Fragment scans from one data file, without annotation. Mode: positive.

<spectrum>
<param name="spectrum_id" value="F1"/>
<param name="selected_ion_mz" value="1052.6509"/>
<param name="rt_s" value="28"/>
<moz>415.257 986.634 477.328 465.282</moz>
<abundance>100 97 89 79</abundance>
</spectrum>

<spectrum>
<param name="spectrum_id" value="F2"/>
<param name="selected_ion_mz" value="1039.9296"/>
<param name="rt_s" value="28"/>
<moz>441.270 458.302 487.310 690.620 661.408 861.971 542.926 502.325</moz>
<abundance>100 74 73 70 65 63 59 57</abundance>
</spectrum>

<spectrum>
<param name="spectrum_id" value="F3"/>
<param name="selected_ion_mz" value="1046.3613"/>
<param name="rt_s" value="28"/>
<moz>588.596 485.299 503.317 618.377</moz>
<abundance>100 98 95 94</abundance>
</spectrum>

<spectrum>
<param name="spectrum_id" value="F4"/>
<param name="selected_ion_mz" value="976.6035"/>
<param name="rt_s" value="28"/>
<moz>502.319 441.270 696.443 960.588 916.564 415.256 811.496 943.583 591.364 458.296</moz>
<abundance>100 92 77 76 74 71 70 64 60 54</abundance>
</spectrum>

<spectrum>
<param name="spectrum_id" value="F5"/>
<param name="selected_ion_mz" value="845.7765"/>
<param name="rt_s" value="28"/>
<moz>415.254 459.283 784.487 441.275 723.447 432.288 782.482 483.288 503.316 547.343</moz>
<abundance>100 87 81 75 62 58 56 56 55 53</abundance>
</spectrum>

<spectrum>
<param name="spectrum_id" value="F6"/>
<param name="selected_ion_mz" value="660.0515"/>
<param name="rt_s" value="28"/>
<moz>591.357 503.304 415.255</moz>
<abundance>100 56 37</abundance>
</spectrum>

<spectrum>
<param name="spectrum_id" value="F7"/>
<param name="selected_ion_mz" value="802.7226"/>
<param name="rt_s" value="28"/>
<moz>415.256 485.289 548.967</moz>
<abundance>100 97 74</abundance>
</spectrum>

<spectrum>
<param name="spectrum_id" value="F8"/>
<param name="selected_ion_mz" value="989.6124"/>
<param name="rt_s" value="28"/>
<moz>459.282 441.272 960.600 529.324 503.306 414.271 828.517 564.366 854.531 898.553</moz>
<abundance>100 51 48 48 47 45 43 40 38 37</abundance>
</spectrum>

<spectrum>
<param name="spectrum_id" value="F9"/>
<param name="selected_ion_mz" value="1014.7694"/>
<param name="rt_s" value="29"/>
<moz>441.270 661.397 485.298 766.479 529.323 811.490 986.592 503.311 662.191 547.335</moz>
<abundance>100 89 79 68 65 63 62 59 58 55</abundance>
</spectrum>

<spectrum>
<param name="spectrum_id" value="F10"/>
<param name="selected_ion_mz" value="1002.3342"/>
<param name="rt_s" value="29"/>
<moz>441.271 415.256 485.300 960.591 810.513 943.594 916.587 617.380 546.353 691.938</moz>
<abundance>100 89 84 83 76 76 68 65 62 55</abundance>
</spectrum>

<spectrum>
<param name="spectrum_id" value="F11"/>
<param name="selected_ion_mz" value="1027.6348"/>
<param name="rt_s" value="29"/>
<moz>441.270 485.300 573.354 529.324 634.401 723.457 415.255 854.526 722.446 943.581</moz>
<abundance>100 45 43 42 41 41 39 38 37 36</abundance>
</spectrum>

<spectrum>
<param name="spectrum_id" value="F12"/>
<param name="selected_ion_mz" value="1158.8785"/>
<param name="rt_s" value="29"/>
<moz>1119.689 441.270 1075.673 942.574 459.287 499.054 529.322 989.597 483.277 639.231</moz>
<abundance>100 97 72 62 57 52 51 49 46 45</abundance>
</spectrum>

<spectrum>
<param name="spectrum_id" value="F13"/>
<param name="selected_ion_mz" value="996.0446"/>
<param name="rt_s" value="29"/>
<moz>459.278 441.272 899.566 943.595 617.381 987.592 485.297 722.448 705.430 741.973</moz>
<abundance>100 65 56 54 49 47 46 45 45 41</abundance>
</spectrum>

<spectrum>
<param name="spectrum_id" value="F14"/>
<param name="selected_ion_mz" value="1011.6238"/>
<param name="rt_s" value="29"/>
<moz>441.271 854.538 547.333 415.258 661.406 459.280 811.502 678.429 899.556 705.424</moz>
<abundance>100 51 49 45 44 43 41 39 39 36</abundance>
</spectrum>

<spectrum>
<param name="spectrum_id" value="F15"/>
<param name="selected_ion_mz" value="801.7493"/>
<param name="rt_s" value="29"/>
<moz>415.256 548.339 546.350 441.270 459.283 635.392 547.331 679.420 767.462 520.333</moz>
<abundance>100 60 58 55 53 47 45 40 39 33</abundance>
</spectrum>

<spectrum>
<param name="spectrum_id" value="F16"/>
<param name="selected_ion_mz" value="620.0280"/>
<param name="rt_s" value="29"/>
<moz>459.281 415.257 503.310 591.365 547.338 441.270 564.365 529.326 460.289 617.384</moz>
<abundance>100 96 73 71 40 35 27 24 23 21</abundance>
</spectrum>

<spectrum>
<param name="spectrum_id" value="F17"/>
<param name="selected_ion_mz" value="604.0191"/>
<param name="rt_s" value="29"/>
<moz>415.255 503.309 459.281 441.271 547.338 591.365 600.143</moz>
<abundance>100 80 45 44 32 25 23</abundance>
</spectrum>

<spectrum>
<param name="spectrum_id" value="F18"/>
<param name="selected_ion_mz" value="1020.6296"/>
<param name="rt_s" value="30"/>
<moz>855.521 498.842</moz>
<abundance>100 84</abundance>
</spectrum>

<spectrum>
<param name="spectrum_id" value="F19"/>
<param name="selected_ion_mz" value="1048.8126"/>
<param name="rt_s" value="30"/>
<moz>441.267 485.298 1031.630 502.323 899.553 590.378 661.402 722.456 591.363 854.530</moz>
<abundance>100 64 60 55 48 47 47 46 44 43</abundance>
</spectrum>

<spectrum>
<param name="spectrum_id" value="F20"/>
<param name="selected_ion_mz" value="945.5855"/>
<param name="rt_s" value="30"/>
<moz>459.283 441.272 723.444 529.321 415.258 855.528 943.593 767.465 502.326 591.368</moz>
<abundance>100 89 87 63 43 42 42 41 39 39</abundance>
</spectrum>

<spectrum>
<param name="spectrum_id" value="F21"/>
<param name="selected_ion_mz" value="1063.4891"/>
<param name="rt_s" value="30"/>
<moz>854.542 573.349 458.296 414.269 661.403 485.297 1030.641 722.455 1048.660 872.543</moz>
<abundance>100 99 93 84 83 81 81 75 71 68</abundance>
</spectrum>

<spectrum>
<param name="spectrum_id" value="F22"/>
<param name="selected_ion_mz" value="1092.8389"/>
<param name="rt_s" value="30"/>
<moz>441.268 1004.602 811.511 1048.659 854.543 1088.839 485.297 943.596 705.431 546.349</moz>
<abundance>100 50 48 47 44 43 42 42 39 34</abundance>
</spectrum>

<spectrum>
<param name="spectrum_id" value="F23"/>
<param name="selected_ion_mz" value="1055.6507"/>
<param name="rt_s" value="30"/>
<moz>441.270 810.513 458.296 986.615 723.450 617.373 546.341 415.255 529.327 784.499</moz>
<abundance>100 41 40 39 38 36 34 34 31 30</abundance>
</spectrum>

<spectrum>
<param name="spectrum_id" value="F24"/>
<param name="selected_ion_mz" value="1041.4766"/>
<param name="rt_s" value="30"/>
<moz>987.607 1031.640 459.282 723.447 441.271 414.270 546.353 529.324 573.344 854.529</moz>
<abundance>100 53 52 44 44 41 37 37 36 34</abundance>
</spectrum>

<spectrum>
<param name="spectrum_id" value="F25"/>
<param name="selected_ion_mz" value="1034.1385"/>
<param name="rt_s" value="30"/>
<moz>415.257 441.269 485.297 1004.625 854.531 503.309 705.431 1031.646 767.479 986.603</moz>
<abundance>100 98 86 84 69 52 50 45 44 41</abundance>
</spectrum>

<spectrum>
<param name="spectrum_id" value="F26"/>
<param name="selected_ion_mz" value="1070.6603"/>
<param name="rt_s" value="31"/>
<moz>441.272 485.298 943.574 987.611 635.395 617.377 854.541 986.609 546.345 722.464</moz>
<abundance>100 96 94 83 81 80 72 72 69 68</abundance>
</spectrum>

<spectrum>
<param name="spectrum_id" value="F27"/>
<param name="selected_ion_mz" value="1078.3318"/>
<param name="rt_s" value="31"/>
<moz>441.272 898.565 1075.675 485.297 899.549 414.274 608.383 573.352 591.359 855.524</moz>
<abundance>100 58 46 44 42 40 38 38 37 37</abundance>
</spectrum>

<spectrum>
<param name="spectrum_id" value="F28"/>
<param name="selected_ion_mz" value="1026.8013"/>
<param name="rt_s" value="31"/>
<moz>441.271 485.297 529.324 810.507 502.323 573.354 960.595 414.270 661.400 634.394</moz>
<abundance>100 48 42 42 40 39 37 35 35 33</abundance>
</spectrum>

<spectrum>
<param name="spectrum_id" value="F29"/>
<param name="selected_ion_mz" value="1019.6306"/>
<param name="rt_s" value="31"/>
<moz>415.256 441.275 943.584 459.286 898.553 899.556 503.313 784.498 661.409 700.515</moz>
<abundance>100 90 89 85 80 77 76 71 67 59</abundance>
</spectrum>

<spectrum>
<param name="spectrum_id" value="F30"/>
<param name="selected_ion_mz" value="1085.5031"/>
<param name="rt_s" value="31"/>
<moz>1075.657 943.576 441.269 590.375 553.946 942.580 1013.619 414.269 503.308 898.564</moz>
<abundance>100 97 97 86 86 85 83 79 74 73</abundance>
</spectrum>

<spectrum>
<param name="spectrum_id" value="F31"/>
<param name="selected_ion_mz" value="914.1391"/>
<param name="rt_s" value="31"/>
<moz>441.274 635.397 415.258 661.396 485.297 459.282 529.329 856.524 749.457 573.347</moz>
<abundance>100 75 51 50 49 46 42 42 42 40</abundance>
</spectrum>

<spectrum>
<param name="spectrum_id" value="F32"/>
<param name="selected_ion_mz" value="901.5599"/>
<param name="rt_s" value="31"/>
<moz>441.272 415.255 546.353 723.447 810.505 854.540 459.288 485.300 722.458 898.547</moz>
<abundance>100 50 47 43 40 39 39 37 37 36</abundance>
</spectrum>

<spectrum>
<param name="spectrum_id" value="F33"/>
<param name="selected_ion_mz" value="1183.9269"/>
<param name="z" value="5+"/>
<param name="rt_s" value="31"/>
<moz>4410.193 2610.191 1526.461 1540.434 1318.305 1531.025 561.805 441.937 679.413</moz>
<abundance>100 85 84 76 75 71 70 63 62</abundance>
</spectrum>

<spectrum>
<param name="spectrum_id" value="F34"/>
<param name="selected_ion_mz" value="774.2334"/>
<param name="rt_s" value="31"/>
<moz>459.281 635.389 679.409</moz>
<abundance>100 78 65</abundance>
</spectrum>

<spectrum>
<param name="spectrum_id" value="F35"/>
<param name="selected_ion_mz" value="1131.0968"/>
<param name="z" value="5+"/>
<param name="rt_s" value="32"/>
<moz>5252.340 3385.359 409.101 496.648</moz>
<abundance>100 83 56 55</abundance>
</spectrum>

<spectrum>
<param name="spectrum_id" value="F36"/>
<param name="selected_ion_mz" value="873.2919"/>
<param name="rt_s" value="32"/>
<moz>859.885 476.735 485.302</moz>
<abundance>100 98 82</abundance>
</spectrum>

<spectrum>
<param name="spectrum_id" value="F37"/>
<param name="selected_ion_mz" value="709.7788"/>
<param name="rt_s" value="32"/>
<moz>543.715 548.895</moz>
<abundance>100 80</abundance>
</spectrum>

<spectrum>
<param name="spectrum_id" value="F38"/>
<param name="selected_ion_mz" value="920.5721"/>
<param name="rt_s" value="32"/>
<moz>441.267 415.256 811.495 546.348 766.475 914.062 679.427</moz>
<abundance>100 80 75 71 68 57 55</abundance>
</spectrum>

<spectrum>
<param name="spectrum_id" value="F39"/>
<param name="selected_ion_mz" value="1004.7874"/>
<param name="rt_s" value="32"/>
<moz>529.322 441.269 722.452 942.598 675.011 548.578</moz>
<abundance>100 93 73 68 65 56</abundance>
</spectrum>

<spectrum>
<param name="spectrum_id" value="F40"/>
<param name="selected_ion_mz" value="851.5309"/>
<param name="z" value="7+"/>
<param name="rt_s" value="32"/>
<moz>4328.306 2199.362 2107.003 503.316 2099.901 1118.707 1006.944 766.487 413.756</moz>
<abundance>100 99 88 83 79 76 73 68 52</abundance>
</spectrum>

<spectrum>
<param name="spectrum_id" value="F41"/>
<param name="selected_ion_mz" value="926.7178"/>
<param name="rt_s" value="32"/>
<moz>872.548 441.272 547.347 421.247 458.304 485.295</moz>
<abundance>100 96 89 76 76 68</abundance>
</spectrum>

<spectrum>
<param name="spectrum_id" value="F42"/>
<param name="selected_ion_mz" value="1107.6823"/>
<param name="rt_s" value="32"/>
<moz>1016.713 698.266 548.684</moz>
<abundance>100 85 80</abundance>
</spectrum>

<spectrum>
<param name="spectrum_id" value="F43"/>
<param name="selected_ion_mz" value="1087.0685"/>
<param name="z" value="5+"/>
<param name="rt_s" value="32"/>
<moz>2628.273 3662.934 829.994 1250.249 721.250</moz>
<abundance>100 97 85 80 71</abundance>
</spectrum>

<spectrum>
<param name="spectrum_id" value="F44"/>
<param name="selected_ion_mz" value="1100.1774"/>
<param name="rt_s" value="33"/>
<moz>759.554 614.145 1028.285 1006.715 723.439 498.963 539.336</moz>
<abundance>100 95 93 89 86 86 79</abundance>
</spectrum>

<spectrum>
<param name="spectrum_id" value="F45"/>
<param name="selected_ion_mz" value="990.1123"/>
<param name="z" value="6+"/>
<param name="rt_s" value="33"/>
<moz>2759.728 3026.166 4717.917 1023.892 749.245 441.269</moz>
<abundance>100 95 87 71 69 55</abundance>
</spectrum>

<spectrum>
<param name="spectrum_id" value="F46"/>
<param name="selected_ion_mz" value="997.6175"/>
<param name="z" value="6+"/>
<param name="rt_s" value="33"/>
<moz>3339.124 5716.698 3037.768 4310.509 1092.669 1689.511 2291.492 1153.965 1106.697 777.219</moz>
<abundance>100 94 88 85 77 74 74 74 68 66</abundance>
</spectrum>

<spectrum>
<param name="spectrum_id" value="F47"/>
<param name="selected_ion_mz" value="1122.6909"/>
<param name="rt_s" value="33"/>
<moz>918.107 492.458 872.827 559.219</moz>
<abundance>100 95 89 89</abundance>
</spectrum>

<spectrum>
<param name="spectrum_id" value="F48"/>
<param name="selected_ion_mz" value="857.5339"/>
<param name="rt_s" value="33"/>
<moz>833.264 763.169 670.664 479.974 400.841 478.381</moz>
<abundance>100 95 92 90 82 80</abundance>
</spectrum>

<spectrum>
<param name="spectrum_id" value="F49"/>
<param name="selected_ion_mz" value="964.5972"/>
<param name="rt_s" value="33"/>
<moz>542.270 759.506 486.876 539.667</moz>
<abundance>100 87 77 76</abundance>
</spectrum>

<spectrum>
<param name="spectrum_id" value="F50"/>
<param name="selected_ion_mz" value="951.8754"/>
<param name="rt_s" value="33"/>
<moz>850.186 487.303 456.663</moz>
<abundance>100 76 73</abundance>
</spectrum>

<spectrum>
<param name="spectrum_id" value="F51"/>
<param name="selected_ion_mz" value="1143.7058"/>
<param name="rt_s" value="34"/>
<moz>811.021 986.599 772.212 881.271 410.117</moz>
<abundance>100 95 83 82 75</abundance>
</spectrum>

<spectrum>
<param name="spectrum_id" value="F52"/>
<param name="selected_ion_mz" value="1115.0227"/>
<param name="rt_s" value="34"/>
<moz>455.666 411.878 472.608 435.745</moz>
<abundance>100 96 92 91</abundance>
</spectrum>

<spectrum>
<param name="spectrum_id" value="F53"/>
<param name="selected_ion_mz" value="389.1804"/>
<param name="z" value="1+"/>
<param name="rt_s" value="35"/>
<moz>258.110 104.107 214.006 271.965 242.001 273.962 96.922 272.969 389.175 376.173</moz>
<abundance>100 50 43 40 24 19 6 5 5 4</abundance>
</spectrum>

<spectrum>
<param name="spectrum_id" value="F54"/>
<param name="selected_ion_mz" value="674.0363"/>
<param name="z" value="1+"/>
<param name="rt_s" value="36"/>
<moz>216.922 674.034 562.007 470.956 226.953 218.921 358.928 150.015 374.035 512.300</moz>
<abundance>100 98 58 55 50 27 25 17 16 15</abundance>
</spectrum>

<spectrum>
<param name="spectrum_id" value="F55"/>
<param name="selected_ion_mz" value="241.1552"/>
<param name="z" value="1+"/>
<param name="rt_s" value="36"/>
<moz>241.155 112.896 114.893 58.065</moz>
<abundance>100 1 1 1</abundance>
</spectrum>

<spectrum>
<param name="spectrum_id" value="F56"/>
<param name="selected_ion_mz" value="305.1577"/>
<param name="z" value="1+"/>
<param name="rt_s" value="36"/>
<moz>305.157 177.025 169.986 264.082 246.018 244.871 120.003 186.912 246.867 150.014</moz>
<abundance>100 11 4 4 3 2 1 1 1 1</abundance>
</spectrum>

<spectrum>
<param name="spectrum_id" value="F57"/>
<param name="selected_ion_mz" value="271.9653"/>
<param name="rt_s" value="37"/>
<moz>214.006 271.965 135.977 136.006</moz>
<abundance>100 21 15 3</abundance>
</spectrum>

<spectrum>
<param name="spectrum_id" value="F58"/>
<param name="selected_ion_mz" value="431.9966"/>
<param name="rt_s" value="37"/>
<moz>374.037 226.952 227.955 158.964 90.977 160.035 159.967 296.067 258.110 104.107</moz>
<abundance>100 19 16 16 12 6 6 4 4 3</abundance>
</spectrum>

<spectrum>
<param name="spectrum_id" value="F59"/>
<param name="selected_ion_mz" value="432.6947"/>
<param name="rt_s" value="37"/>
<moz>280.092 374.037 375.040 104.107 226.952 221.019 158.964 228.956 90.977 227.954</moz>
<abundance>100 99 41 37 29 27 20 19 17 12</abundance>
</spectrum>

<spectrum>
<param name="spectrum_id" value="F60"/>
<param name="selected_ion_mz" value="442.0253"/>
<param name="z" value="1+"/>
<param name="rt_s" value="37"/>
<moz>374.037 396.018</moz>
<abundance>100 3</abundance>
</spectrum>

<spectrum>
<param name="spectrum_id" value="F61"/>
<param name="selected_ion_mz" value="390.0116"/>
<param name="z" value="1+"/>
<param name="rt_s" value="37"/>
<moz>390.011 264.083 254.900 209.150 112.896 92.028 274.872</moz>
<abundance>100 3 3 2 1 1 1</abundance>
</spectrum>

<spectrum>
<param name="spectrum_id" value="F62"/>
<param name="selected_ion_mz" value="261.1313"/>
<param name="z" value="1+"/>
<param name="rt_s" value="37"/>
<moz>261.131 124.923 202.886 135.003 186.912 220.896 192.999 220.039 122.925</moz>
<abundance>100 18 16 6 4 3 3 2 1</abundance>
</spectrum>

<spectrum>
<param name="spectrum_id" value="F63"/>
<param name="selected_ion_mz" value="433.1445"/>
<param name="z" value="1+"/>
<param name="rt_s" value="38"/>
<moz>280.092 221.019 104.107 375.039 112.896 297.968 296.067 328.853 374.038 198.975</moz>
<abundance>100 22 20 15 12 7 7 6 6 6</abundance>
</spectrum>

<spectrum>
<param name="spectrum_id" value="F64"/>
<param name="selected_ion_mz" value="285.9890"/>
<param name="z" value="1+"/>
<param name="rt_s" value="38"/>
<moz>150.014 149.993 228.038 168.964 160.035 120.003 226.923</moz>
<abundance>100 57 32 21 6 5 3</abundance>
</spectrum>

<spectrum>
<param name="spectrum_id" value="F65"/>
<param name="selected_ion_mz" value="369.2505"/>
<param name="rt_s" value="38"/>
<moz>369.250 96.922 84.081 241.155 106.951 254.900 232.897 304.835 174.938 227.288</moz>
<abundance>100 24 6 6 4 3 2 2 1 1</abundance>
</spectrum>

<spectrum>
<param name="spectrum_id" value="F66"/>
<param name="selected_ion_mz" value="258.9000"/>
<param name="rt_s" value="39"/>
<moz>104.107 122.925 105.110 184.074 125.000 86.097</moz>
<abundance>100 75 37 5 4 3</abundance>
</spectrum>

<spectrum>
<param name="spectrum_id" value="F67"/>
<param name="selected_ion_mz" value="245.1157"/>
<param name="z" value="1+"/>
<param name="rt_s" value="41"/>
<moz>245.117 186.912 142.033 184.939 185.942 170.029 227.087 108.949 156.010 210.069</moz>
<abundance>100 10 8 6 3 2 2 2 2 1</abundance>
</spectrum>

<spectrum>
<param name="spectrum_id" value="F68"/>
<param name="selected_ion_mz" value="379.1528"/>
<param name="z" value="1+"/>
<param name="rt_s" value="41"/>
<moz>379.153 106.951 114.127 278.093 253.846 301.032</moz>
<abundance>100 19 12 11 11 10</abundance>
</spectrum>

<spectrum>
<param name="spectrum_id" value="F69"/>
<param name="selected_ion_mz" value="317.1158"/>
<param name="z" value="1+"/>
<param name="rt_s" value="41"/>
<moz>196.879 180.904 202.886 219.083 228.037 298.826 266.161</moz>
<abundance>100 82 12 12 10 10 9</abundance>
</spectrum>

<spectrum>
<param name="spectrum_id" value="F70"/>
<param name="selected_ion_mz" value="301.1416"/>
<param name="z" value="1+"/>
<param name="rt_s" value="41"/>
<moz>301.141 180.904 282.851 164.930</moz>
<abundance>100 33 7 4</abundance>
</spectrum>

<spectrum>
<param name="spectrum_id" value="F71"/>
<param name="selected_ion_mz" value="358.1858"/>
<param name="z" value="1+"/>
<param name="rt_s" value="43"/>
<moz>184.074 175.119</moz>
<abundance>100 6</abundance>
</spectrum>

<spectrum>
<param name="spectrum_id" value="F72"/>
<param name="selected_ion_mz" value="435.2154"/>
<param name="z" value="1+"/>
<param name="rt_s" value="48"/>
<moz>435.215 255.978 237.973 255.740 144.179 56.905</moz>
<abundance>100 3 3 3 2 2</abundance>
</spectrum>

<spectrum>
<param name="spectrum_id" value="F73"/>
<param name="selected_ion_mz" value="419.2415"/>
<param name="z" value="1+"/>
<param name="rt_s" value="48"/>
<moz>419.241 78.040 338.081 135.869</moz>
<abundance>100 1 1 1</abundance>
</spectrum>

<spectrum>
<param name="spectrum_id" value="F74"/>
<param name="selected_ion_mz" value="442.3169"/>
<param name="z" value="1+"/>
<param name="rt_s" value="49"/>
<moz>285.134 267.122 91.374 309.986 102.284 136.470 62.499 113.176</moz>
<abundance>100 37 35 21 21 19 19 18</abundance>
</spectrum>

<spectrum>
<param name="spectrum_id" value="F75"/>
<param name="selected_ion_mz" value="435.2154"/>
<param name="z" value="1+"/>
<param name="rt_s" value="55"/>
<moz>435.215 418.780 199.126 54.024</moz>
<abundance>100 8 8 6</abundance>
</spectrum>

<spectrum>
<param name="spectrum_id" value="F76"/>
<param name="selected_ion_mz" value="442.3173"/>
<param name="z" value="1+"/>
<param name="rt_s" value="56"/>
<moz>126.432 107.463 145.433 216.829 56.529 116.092 63.105 71.814 59.732</moz>
<abundance>100 91 85 82 80 78 76 74 71</abundance>
</spectrum>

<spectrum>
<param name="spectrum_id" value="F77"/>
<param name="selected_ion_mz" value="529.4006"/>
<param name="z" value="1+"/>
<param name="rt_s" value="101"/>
<moz>184.074 529.400</moz>
<abundance>100 4</abundance>
</spectrum>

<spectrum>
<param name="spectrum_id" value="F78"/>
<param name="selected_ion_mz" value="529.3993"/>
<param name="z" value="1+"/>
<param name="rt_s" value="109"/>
<moz>184.074 104.107 529.400 511.389 86.097</moz>
<abundance>100 41 21 8 4</abundance>
</spectrum>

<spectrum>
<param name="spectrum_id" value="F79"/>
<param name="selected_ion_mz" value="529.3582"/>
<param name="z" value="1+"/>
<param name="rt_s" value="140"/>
<moz>122.071 408.291 184.073 519.236 194.803</moz>
<abundance>100 18 3 2 2</abundance>
</spectrum>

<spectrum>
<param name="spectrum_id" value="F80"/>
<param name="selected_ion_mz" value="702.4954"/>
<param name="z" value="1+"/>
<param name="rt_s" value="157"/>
<moz>132.670 335.959 126.158 125.838 84.533 288.371 128.701 71.771 112.628 61.570</moz>
<abundance>100 93 92 88 87 83 82 81 81 75</abundance>
</spectrum>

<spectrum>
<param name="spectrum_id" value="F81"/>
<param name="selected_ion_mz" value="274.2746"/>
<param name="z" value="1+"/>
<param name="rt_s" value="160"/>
<moz>274.274 91.368 148.349 154.852 83.494 79.088</moz>
<abundance>100 2 1 1 1 1</abundance>
</spectrum>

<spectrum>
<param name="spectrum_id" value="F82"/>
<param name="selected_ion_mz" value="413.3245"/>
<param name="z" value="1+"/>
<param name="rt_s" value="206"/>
<moz>413.324 336.697 69.926 262.936</moz>
<abundance>100 1 1 1</abundance>
</spectrum>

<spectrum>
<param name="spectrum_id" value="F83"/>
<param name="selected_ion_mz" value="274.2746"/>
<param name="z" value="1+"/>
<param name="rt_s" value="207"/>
<moz>274.274 124.909</moz>
<abundance>100 1</abundance>
</spectrum>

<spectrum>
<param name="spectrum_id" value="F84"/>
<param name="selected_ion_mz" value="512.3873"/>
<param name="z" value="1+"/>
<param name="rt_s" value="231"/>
<moz>142.939 133.086 327.201 89.060 396.791 369.352 414.805 64.977 74.903 76.910</moz>
<abundance>100 75 59 57 43 26 19 10 10 10</abundance>
</spectrum>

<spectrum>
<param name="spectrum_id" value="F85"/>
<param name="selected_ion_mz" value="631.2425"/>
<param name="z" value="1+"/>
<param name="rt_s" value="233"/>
<moz>164.921 262.898 364.222 352.657 575.575 351.672 70.031 294.960 87.870 52.932</moz>
<abundance>100 39 4 4 4 3 3 3 3 3</abundance>
</spectrum>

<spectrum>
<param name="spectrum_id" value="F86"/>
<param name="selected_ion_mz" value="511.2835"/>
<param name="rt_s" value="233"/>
<moz>142.939 431.807</moz>
<abundance>100 2</abundance>
</spectrum>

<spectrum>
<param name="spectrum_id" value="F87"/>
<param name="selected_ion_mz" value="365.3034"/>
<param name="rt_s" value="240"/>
<moz>365.303 203.053 187.136</moz>
<abundance>100 7 3</abundance>
</spectrum>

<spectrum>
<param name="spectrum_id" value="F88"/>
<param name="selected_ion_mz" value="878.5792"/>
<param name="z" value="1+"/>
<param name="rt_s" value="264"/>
<moz>471.237 415.174 527.299 563.225 731.407 741.036 312.969 450.950 637.292 587.933</moz>
<abundance>100 96 89 40 28 27 24 24 23 22</abundance>
</spectrum>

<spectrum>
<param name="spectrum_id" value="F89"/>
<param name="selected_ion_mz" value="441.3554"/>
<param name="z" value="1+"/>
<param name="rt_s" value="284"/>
<moz>441.355 207.812 154.968 298.259</moz>
<abundance>100 3 2 2</abundance>
</spectrum>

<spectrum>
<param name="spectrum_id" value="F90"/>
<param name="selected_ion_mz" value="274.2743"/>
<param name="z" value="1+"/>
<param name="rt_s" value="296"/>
<moz>274.274 179.211</moz>
<abundance>100 1</abundance>
</spectrum>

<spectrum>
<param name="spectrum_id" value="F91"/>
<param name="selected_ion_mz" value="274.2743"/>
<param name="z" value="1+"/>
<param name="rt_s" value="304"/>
<moz>274.274 157.472 94.401 127.840</moz>
<abundance>100 1 1 1</abundance>
</spectrum>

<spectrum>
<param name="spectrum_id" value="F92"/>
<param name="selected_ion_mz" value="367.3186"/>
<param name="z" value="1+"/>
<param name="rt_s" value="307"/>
<moz>367.318 108.892 277.146 95.940</moz>
<abundance>100 3 3 2</abundance>
</spectrum>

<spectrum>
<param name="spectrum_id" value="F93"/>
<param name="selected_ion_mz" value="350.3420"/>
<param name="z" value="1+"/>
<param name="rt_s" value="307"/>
<moz>350.342 171.120 333.279 295.321</moz>
<abundance>100 8 4 2</abundance>
</spectrum>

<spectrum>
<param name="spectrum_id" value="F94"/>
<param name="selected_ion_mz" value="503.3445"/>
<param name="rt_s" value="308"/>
<moz>503.344 386.838 284.889 404.849 266.878 164.930 368.826 164.953 166.968 57.070</moz>
<abundance>100 38 33 19 16 15 11 6 5 3</abundance>
</spectrum>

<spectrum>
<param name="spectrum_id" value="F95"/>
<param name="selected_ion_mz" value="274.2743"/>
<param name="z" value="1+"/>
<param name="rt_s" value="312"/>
<moz>274.274 91.367 256.263 105.166 110.410 86.872</moz>
<abundance>100 2 1 1 1 1</abundance>
</spectrum>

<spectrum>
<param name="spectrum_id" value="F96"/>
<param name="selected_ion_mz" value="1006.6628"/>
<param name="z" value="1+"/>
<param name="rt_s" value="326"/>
<moz>635.248 653.259 487.196 691.312 377.196 599.320 415.175 321.133 543.258 469.187</moz>
<abundance>100 82 78 54 52 49 47 39 39 21</abundance>
</spectrum>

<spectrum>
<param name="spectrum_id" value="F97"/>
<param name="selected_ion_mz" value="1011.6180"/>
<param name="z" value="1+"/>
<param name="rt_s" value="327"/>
<moz>1011.618 376.295 75.994 284.791</moz>
<abundance>100 2 2 2</abundance>
</spectrum>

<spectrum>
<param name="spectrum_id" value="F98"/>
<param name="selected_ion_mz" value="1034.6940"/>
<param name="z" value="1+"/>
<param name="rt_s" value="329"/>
<moz>829.891 223.980 731.372 216.210 301.198 577.056 128.015 199.947 380.983 507.933</moz>
<abundance>100 99 99 98 95 91 90 89 87 86</abundance>
</spectrum>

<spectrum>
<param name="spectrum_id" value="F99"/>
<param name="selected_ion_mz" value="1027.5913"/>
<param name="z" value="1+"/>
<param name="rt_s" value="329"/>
<moz>1027.604 831.117 408.787 102.004 207.901</moz>
<abundance>100 18 16 15 12</abundance>
</spectrum>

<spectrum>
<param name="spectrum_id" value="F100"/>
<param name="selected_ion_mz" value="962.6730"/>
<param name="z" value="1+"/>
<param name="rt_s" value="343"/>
<moz>309.849 335.268 437.510 313.057</moz>
<abundance>100 93 87 82</abundance>
</spectrum>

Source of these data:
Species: Homo sapiens
MS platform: Thermo Q Exactive Orbitrap
Study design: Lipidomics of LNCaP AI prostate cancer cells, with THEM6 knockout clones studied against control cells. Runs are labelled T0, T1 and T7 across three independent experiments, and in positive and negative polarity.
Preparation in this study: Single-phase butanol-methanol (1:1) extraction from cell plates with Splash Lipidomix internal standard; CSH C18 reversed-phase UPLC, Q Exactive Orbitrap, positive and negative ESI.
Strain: LNCaP AI
Material: LNCaP AI cells
Method: positive polarity, reversed-phase C18
Extract: butanol-methanol (1:1)
Title: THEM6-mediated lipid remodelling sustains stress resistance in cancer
